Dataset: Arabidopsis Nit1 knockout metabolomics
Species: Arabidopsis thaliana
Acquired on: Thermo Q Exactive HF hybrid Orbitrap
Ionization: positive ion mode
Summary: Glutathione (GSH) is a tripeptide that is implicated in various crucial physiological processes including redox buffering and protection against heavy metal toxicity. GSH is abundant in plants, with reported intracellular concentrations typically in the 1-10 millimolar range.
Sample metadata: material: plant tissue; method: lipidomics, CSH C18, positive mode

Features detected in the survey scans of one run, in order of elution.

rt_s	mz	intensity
3	214.099	9.3e5
13	214.105	4.0e5
16	214.074	4.3e5
17	141.001	3.2e6
23	202.126	3.2e6
23	141.001	2.9e6
23	207.059	2.8e6
23	400.146	2.5e6
23	160.076	2.3e6
23	236.168	2.3e6
23	196.046	2.1e6
23	258.110	2.1e6
23	228.108	1.8e6
23	238.093	1.2e6
23	438.056	1.0e6
23	194.121	3.9e5
23	138.128	3.6e5
23	633.121	2.5e6
23	373.128	2.3e6
23	282.155	2.3e6
23	287.055	2.2e6
23	570.219	2.0e6
23	337.090	2.0e6
23	162.055	1.2e6
23	145.050	1.1e6
23	299.116	1.0e6
23	387.129	8.6e5
23	538.230	8.0e5
23	138.055	7.9e5
23	779.180	6.7e5
23	137.060	6.2e5
23	398.167	6.2e5
23	175.039	5.5e5
23	346.150	5.3e5
23	422.166	5.1e5
23	552.208	5.1e5
23	162.076	4.5e5
23	177.066	3.6e5
23	144.790	3.1e5
24	829.233	3.1e6
24	610.213	2.6e6
24	291.084	2.3e6
24	158.081	2.2e6
24	302.135	2.0e6
24	146.060	1.8e6
24	338.064	1.7e6
24	808.303	1.7e6
24	362.064	1.6e6
24	339.085	1.5e6
24	326.127	1.5e6
24	337.072	1.4e6
24	373.080	1.3e6
24	535.182	1.2e6
24	307.079	1.1e6
24	487.193	1.1e6
24	187.057	1.1e6
24	298.097	1.1e6
24	540.245	9.3e5
24	320.134	9.0e5
24	615.169	8.7e5
24	538.133	8.7e5
24	263.017	8.4e5
24	559.159	8.4e5
24	601.153	7.9e5
24	318.155	7.6e5
24	136.062	6.9e5
24	561.160	6.4e5
24	319.079	6.4e5
24	593.186	6.1e5
24	141.066	5.5e5
24	611.189	5.3e5
24	164.074	5.0e5
24	365.065	5.0e5
24	386.121	4.7e5
24	270.155	4.7e5
24	321.095	4.4e5
24	137.063	4.3e5
24	561.175	3.7e5
24	395.074	3.1e5
24	121.065	1.9e6
24	126.999	1.7e6
24	145.010	1.4e6
24	146.093	1.1e6
24	341.818	9.1e5
24	138.092	8.1e5
24	186.036	7.8e5
24	351.106	5.4e5
24	150.113	5.0e5
24	125.071	2.9e5
24	236.905	3.5e6
24	170.066	3.2e6
24	223.876	2.4e6
24	240.866	2.4e6
24	254.161	1.5e6
24	141.913	1.1e6
24	145.145	1.0e6
24	307.177	1.0e6
24	173.140	9.3e5
24	192.142	9.2e5
24	242.865	6.0e5
24	185.033	4.7e5
24	242.000	4.4e5
24	169.046	4.4e5
24	395.132	3.8e5
24	160.108	3.7e5
24	129.102	3.6e5
24	241.155	3.2e5
24	249.046	2.9e5
25	379.043	3.3e6
25	290.848	2.5e6
25	206.886	2.1e6
25	416.999	1.6e6
25	122.925	1.4e6
25	234.126	9.7e5
25	364.083	9.2e5
25	252.883	9.1e5
25	150.078	8.9e5
25	152.036	8.6e5
25	132.126	7.8e5
25	188.176	6.9e5
25	201.089	5.8e5
25	189.160	5.1e5
25	222.988	4.9e5
25	291.182	4.6e5
25	188.077	3.8e5
25	236.141	3.3e5
25	265.016	2.9e5
25	184.020	3.5e6
25	166.086	2.3e6
25	156.042	1.3e6
25	189.053	1.2e6
25	233.079	1.2e6
25	139.050	9.9e5
25	220.118	9.2e5
25	335.111	9.0e5
25	184.003	7.5e5
25	132.102	7.2e5
25	393.135	6.7e5
25	179.118	4.9e5
25	121.040	4.8e5
25	205.097	4.8e5
25	258.074	3.0e5
26	167.013	2.4e6
26	229.038	1.3e6
26	132.081	8.6e5
26	186.044	6.6e5
26	195.123	6.5e5
26	305.100	6.5e5
26	275.043	6.1e5
26	170.081	5.9e5
26	142.977	5.0e5
26	129.037	4.7e5
26	147.048	3.9e5
26	245.033	3.3e5
26	277.032	1.3e6
26	245.006	7.8e5
26	143.997	5.6e5
26	145.017	3.8e5
27	389.157	1.3e6
27	200.074	1.1e6
27	323.053	4.7e5
27	173.058	4.0e5
27	432.187	4.0e5
27	150.055	3.4e5
27	341.087	3.1e5
27	168.066	3.0e5
27	319.115	2.6e6
27	517.203	2.2e6
27	344.053	2.0e6
27	323.089	2.0e6
27	561.306	1.8e6
27	259.048	1.8e6
27	146.060	1.7e6
27	439.137	1.2e6
27	387.142	9.8e5
27	633.147	9.1e5
27	404.192	8.9e5
27	575.283	7.7e5
27	191.082	7.5e5
27	164.071	7.4e5
27	298.097	7.4e5
27	144.175	7.0e5
27	437.121	6.4e5
27	345.132	6.3e5
27	321.145	5.9e5
27	577.183	5.7e5
27	385.126	4.9e5
27	363.142	4.8e5
27	317.101	4.7e5
27	355.116	4.7e5
27	195.088	4.4e5
27	357.132	4.4e5
27	568.325	4.3e5
27	180.069	4.0e5
27	210.089	4.0e5
27	189.128	3.6e5
27	366.213	3.5e5
27	240.196	3.5e5
27	380.192	3.5e5
27	362.100	3.5e5
